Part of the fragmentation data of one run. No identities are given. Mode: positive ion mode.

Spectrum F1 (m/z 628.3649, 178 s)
strong (>30%): 628.3641
medium (5-30%): 88.1150 219.1693
weak (<5%): 89.1125 220.1765 97.0739 611.4601 539.2686

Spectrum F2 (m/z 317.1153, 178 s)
strong (>30%): 317.1161
medium (5-30%): 256.9630
weak (<5%): 261.1799 214.9547 161.1271 154.9421 128.9535 59.0736 88.1134 299.2621 234.1220 141.0952

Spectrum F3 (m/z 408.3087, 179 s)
strong (>30%): 408.3061 250.1782 221.1719
medium (5-30%): 266.1710 362.3000 406.2926 149.0221 81.0184 391.2835 178.1189 206.1469 220.1666
weak (<5%): 248.1584 192.1357

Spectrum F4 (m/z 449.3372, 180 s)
strong (>30%): 449.3355 59.0629
medium (5-30%): 386.3609 414.3329 414.3554
weak (<5%): 389.2540 386.3459 88.1107 431.3440 408.2404

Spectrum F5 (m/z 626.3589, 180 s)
strong (>30%): 626.3619
medium (5-30%): 88.1135 184.0754 301.1464 566.2820
weak (<5%): 387.2141 371.2369 608.5458 553.2651 294.3109 585.2177 566.2464 59.0622 104.1061

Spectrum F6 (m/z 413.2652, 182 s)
strong (>30%): 413.2635
weak (<5%): 396.3146 189.0202 301.1399 395.3322 353.2414 304.2545 133.0611 102.1256 395.3523 123.1136 59.0673

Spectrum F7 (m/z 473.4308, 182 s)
strong (>30%): 473.4288 88.1133
weak (<5%): 59.0635 88.0786

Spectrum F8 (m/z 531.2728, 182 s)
strong (>30%): 531.2730 119.0858
medium (5-30%): 397.2005 133.0640 411.1818 263.1278
weak (<5%): 307.1178 235.1457 243.1005 529.5824

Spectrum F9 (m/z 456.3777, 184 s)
strong (>30%): 456.3826 257.1150 71.0617
medium (5-30%): 439.2802 439.2006 415.2962 356.9886 133.0796 151.0506 133.0975
weak (<5%): 157.1028 438.2930 63.0048

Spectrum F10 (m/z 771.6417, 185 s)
strong (>30%): 244.1900 771.6452
medium (5-30%): 173.1384 656.2972 191.1362 228.1956 711.4914 386.3214 642.3160 553.2556 221.1799 184.0787 413.2652 163.1442

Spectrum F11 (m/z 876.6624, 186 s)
strong (>30%): 876.6544
medium (5-30%): 577.5121 603.5390 859.6301
weak (<5%): 576.4973 184.0702 858.5731 858.5330 816.4812 816.5861 265.1733 693.4570 601.6025 575.5054

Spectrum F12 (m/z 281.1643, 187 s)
strong (>30%): 151.0274 150.0264 149.0232 281.1664
medium (5-30%): 207.0929 206.0893 121.0275
weak (<5%): 205.0847 122.0300 123.0316

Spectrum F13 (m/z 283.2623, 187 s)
strong (>30%): 283.2609 265.2525 247.2393
medium (5-30%): 114.9646 112.0422 223.1061 84.0832 162.9915 69.0730 151.0345 265.1817 241.2202 135.0842 152.0292

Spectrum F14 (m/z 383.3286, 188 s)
strong (>30%): 383.3268
medium (5-30%): 301.1404
weak (<5%): 323.2279 309.2018 365.3066 81.0720 291.2662 247.2397 365.3252 149.1353 309.2214 273.2603

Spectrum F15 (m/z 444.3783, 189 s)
strong (>30%): 444.3777 59.0630
medium (5-30%): 310.2128 324.2306 309.2130
weak (<5%): 384.2598 323.2245 409.3301 384.2437 328.2187 384.2867 185.1209 386.3125

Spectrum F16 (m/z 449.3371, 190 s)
strong (>30%): 449.3398 367.2815 59.0631
medium (5-30%): 389.2596 104.9921 315.2309
weak (<5%): 307.2416

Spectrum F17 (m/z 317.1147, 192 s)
strong (>30%): 317.1155
medium (5-30%): 299.2589
weak (<5%): 256.9648 300.2656 216.0849 264.2445 59.0613

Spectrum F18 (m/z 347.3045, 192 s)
strong (>30%): 347.3073 329.2896 329.3128 327.2866 330.0072 330.2521
medium (5-30%): 255.2614 69.0474 328.3018 287.2433 255.2539 98.9855 136.0580 59.0624

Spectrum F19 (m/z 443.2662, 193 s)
strong (>30%): 443.2643 323.2253 309.2088 383.2466
weak (<5%): 324.2307

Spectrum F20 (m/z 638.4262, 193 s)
strong (>30%): 638.4263
medium (5-30%): 582.2424 59.0630
weak (<5%): 526.1992 526.1708 603.5375 581.2365 621.2938 339.2913 603.3390 621.3150 603.4300 565.2463 469.1083

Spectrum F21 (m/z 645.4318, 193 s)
strong (>30%): 301.1401
medium (5-30%): 367.2770 301.0727 585.3990
weak (<5%): 177.0872 610.4173 460.2728

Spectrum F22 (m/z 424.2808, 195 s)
strong (>30%): 323.2250 424.2822
medium (5-30%): 237.1476 383.2459
weak (<5%): 364.2529 266.1499

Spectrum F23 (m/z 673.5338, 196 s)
strong (>30%): 329.2411 673.5279
medium (5-30%): 367.2791 613.4990 389.2614

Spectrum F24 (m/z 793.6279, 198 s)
strong (>30%): 408.2973 793.6218
medium (5-30%): 221.1743 250.1772
weak (<5%): 362.2986 266.1721

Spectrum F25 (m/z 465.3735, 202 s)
strong (>30%): 405.2277 323.2281
medium (5-30%): 424.3226 74.1008 383.2452 424.3391 424.3045 364.2594 301.1274 423.2385 184.0718
weak (<5%): 447.4088 301.1498 429.3449

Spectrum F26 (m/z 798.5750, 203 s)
strong (>30%): 408.2917 391.2823
medium (5-30%): 798.5756 136.0419 149.0226

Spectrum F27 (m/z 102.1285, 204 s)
strong (>30%): 102.1288 60.0474
medium (5-30%): 60.0831

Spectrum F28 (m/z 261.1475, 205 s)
strong (>30%): 98.9781 99.9811 160.0301
medium (5-30%): 159.9985 140.0082 139.9962 201.0590 201.0219 141.0054
weak (<5%): 56.9675

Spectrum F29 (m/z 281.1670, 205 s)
strong (>30%): 151.0276 150.0260 149.0228
medium (5-30%): 281.1644 207.0881 206.0855 205.0858 121.0302
weak (<5%): 123.0340

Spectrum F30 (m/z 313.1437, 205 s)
strong (>30%): 149.0224 91.0553 313.1430
medium (5-30%): 205.0847
weak (<5%): 255.1789 123.0890 296.2115 295.1917

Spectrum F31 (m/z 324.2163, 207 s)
strong (>30%): 324.2172 149.0226 279.1554
medium (5-30%): 205.0862 223.1073 289.1840 279.1003 307.2391 306.2256
weak (<5%): 242.2567 241.1376 88.1157 205.0976

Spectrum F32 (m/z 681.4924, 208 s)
strong (>30%): 681.4922
medium (5-30%): 664.4580
weak (<5%): 291.1868 672.9778 177.1136 413.2737 673.0095 608.3851 561.3837 89.0607 496.2788 133.0860 323.2093 664.5159

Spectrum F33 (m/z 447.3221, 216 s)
strong (>30%): 447.3214 59.0624
medium (5-30%): 412.3503 412.3175 405.3683
weak (<5%): 429.0973 411.3593 364.1875 341.0266 149.0237 364.2157 429.3824 236.9784 113.0612

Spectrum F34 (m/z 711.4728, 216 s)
strong (>30%): 711.4709 219.1740
medium (5-30%): 694.4531 414.2720 638.3763
weak (<5%): 59.0632 413.2563 694.4070 638.4082

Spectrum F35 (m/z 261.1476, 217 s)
strong (>30%): 220.0887 98.9756 159.9991 261.1455 141.0099
medium (5-30%): 160.0434 140.0021 159.0309 158.9935 226.1833 201.0553 144.9370 99.9789

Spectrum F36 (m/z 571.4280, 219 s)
strong (>30%): 571.4271
medium (5-30%): 562.9207 413.2702 177.1128
weak (<5%): 89.0615 265.1629 133.0852 436.7575 436.7752 562.8910 385.3598 353.2224 102.0678 71.0859

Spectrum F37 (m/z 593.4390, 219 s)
strong (>30%): 593.4304 584.9239
medium (5-30%): 149.0206 279.1562 244.1927 187.1202
weak (<5%): 59.0643 199.1187 177.1081 59.0727

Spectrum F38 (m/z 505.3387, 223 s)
strong (>30%): 505.3380 496.8777
medium (5-30%): 362.2177 59.0627 177.1149 488.3592 385.3602 133.0850 503.2808 149.0279 115.0869 459.2984
weak (<5%): 381.2939 57.0726

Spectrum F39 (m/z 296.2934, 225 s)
strong (>30%): 149.0230
medium (5-30%): 279.1582 205.0852
weak (<5%): 121.0284

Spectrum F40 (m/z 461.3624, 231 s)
strong (>30%): 461.3592 452.8486
medium (5-30%): 71.0629 444.3384 444.3152 133.0861 318.2018 388.2449 443.3903
weak (<5%): 383.3151 388.2649 85.1041 416.1973 177.1125

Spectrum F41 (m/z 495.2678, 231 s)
strong (>30%): 413.2662
medium (5-30%): 495.2637 323.3523 341.3622 477.3342
weak (<5%): 421.3249

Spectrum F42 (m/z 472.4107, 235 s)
strong (>30%): 472.4074 413.2672 414.2704
medium (5-30%): 59.0626 455.3753 102.1282 455.3447 437.3688 454.2500 437.3405
weak (<5%): 431.2724 371.3155 455.2478 411.9835

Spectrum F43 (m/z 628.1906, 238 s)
strong (>30%): 371.1007 628.1925 355.0700
medium (5-30%): 445.1229 281.0499 341.0152 223.0610 266.9993 429.0879 593.1611 297.0844 238.1557 207.0298
weak (<5%): 355.2160

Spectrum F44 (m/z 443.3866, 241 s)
strong (>30%): 443.3839
medium (5-30%): 425.3866 323.2255 425.3705 413.3752 135.1167 217.1972 159.1144 121.0986 163.1522
weak (<5%): 177.1619 231.2065 123.1135 407.3591

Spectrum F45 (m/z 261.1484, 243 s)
strong (>30%): 149.0232 98.9774
medium (5-30%): 158.9890 99.9776 159.9987 160.0354 142.0804 208.1676

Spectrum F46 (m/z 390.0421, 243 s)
strong (>30%): 149.0240 373.3190 279.1614 355.2743 355.2879
medium (5-30%): 167.0373 129.0516 147.0611 111.0429 261.1468 242.1984

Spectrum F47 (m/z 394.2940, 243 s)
strong (>30%): 151.0284 150.0268 394.2931 149.0228 152.0312
medium (5-30%): 169.0392 282.1686 168.0379 281.1660 170.0414 71.0878 167.0329
weak (<5%): 114.1360

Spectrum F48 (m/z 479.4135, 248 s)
strong (>30%): 88.1132
medium (5-30%): 89.1164

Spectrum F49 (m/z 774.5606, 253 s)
strong (>30%): 774.5569
medium (5-30%): 756.5485 184.0729
weak (<5%): 633.4993 615.4994

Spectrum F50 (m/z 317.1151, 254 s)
strong (>30%): 317.1120
medium (5-30%): 256.9740 256.9641 264.2319
weak (<5%): 215.1782 88.1116 89.1169 234.0867 128.9563

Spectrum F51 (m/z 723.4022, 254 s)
strong (>30%): 723.4011
medium (5-30%): 184.0728 185.0766 469.3067
weak (<5%): 59.0633 497.3461 496.3421 721.2501 706.4677 497.3153 451.2946 663.4426 270.2458 59.0805

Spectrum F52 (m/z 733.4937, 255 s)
strong (>30%): 733.4930 492.2129 604.3314
medium (5-30%): 548.2809 184.0668 660.3941 219.1747 716.4932 715.5146 386.1700
weak (<5%): 673.2195 343.1754 163.1100 715.5528

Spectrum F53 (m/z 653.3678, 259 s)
strong (>30%): 653.3727
medium (5-30%): 413.2652
weak (<5%): 59.0618 594.4372 301.1369 262.1408 563.1343 594.4612 593.2230 593.2849 263.1523 636.3900 538.5038 177.1109

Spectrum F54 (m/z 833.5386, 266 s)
strong (>30%): 833.5390
medium (5-30%): 760.4501 598.3468 816.5187 704.3864 219.1738
weak (<5%): 580.3415 163.1109 542.2898 815.5305 648.3148 184.0733 742.4523 592.2701

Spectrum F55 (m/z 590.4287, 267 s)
strong (>30%): 590.4258
medium (5-30%): 573.4106 573.3862
weak (<5%): 312.3215 133.0887 291.2343 59.0630 573.4346 335.2524 177.1147 291.2182 280.1637 247.2060 279.1546

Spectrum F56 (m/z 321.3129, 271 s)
strong (>30%): 321.3157
medium (5-30%): 303.3093 238.1576
weak (<5%): 95.0878 69.0703 121.1002 149.1299 57.0717 67.0562 98.9767 260.9648 135.1199 172.9387 97.0665

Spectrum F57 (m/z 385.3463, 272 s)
strong (>30%): 385.3408 367.3365
medium (5-30%): 344.3492 367.3791 147.1132 368.3664 119.0833 79.0571
weak (<5%): 159.1159 325.2988 59.0620 77.0352 131.0894 145.0976

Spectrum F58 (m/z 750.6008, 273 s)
strong (>30%): 413.2630 184.0732
medium (5-30%): 732.5282 185.0790
weak (<5%): 732.5566 360.3222

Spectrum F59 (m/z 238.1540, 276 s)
strong (>30%): 238.1575
medium (5-30%): 196.1527 221.1411 84.0816 154.0621 84.0853 88.1142 193.1542 164.0707 137.0367
weak (<5%): 221.1128 180.0977 179.0858 147.0807

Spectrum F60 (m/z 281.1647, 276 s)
strong (>30%): 151.0284 150.0255 149.0221
medium (5-30%): 281.1631 207.0901 206.0900
weak (<5%): 122.0317 123.0311 121.0263

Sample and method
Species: Homo sapiens
Study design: Lipidomics of HuH-7_Lok liver cells with stable overexpression of NAFLD-associated genes (TM6SF2 wild type and E167K variant) or antisense knockdown, grown in delipidated serum medium and loaded with oleic acid. The design compares variant and wild-type overexpression with vector controls, and knockdown with scrambled controls.
Material: cells
Genotype: TM6SF2 wild type overexpression
Method: positive mode QTOF
Dose: 200 uM
Medium: delipidated serum DMEM
Treatment: BSA-oleic acid
Time: 24 hours
Strain: HuH-7_Lok
Data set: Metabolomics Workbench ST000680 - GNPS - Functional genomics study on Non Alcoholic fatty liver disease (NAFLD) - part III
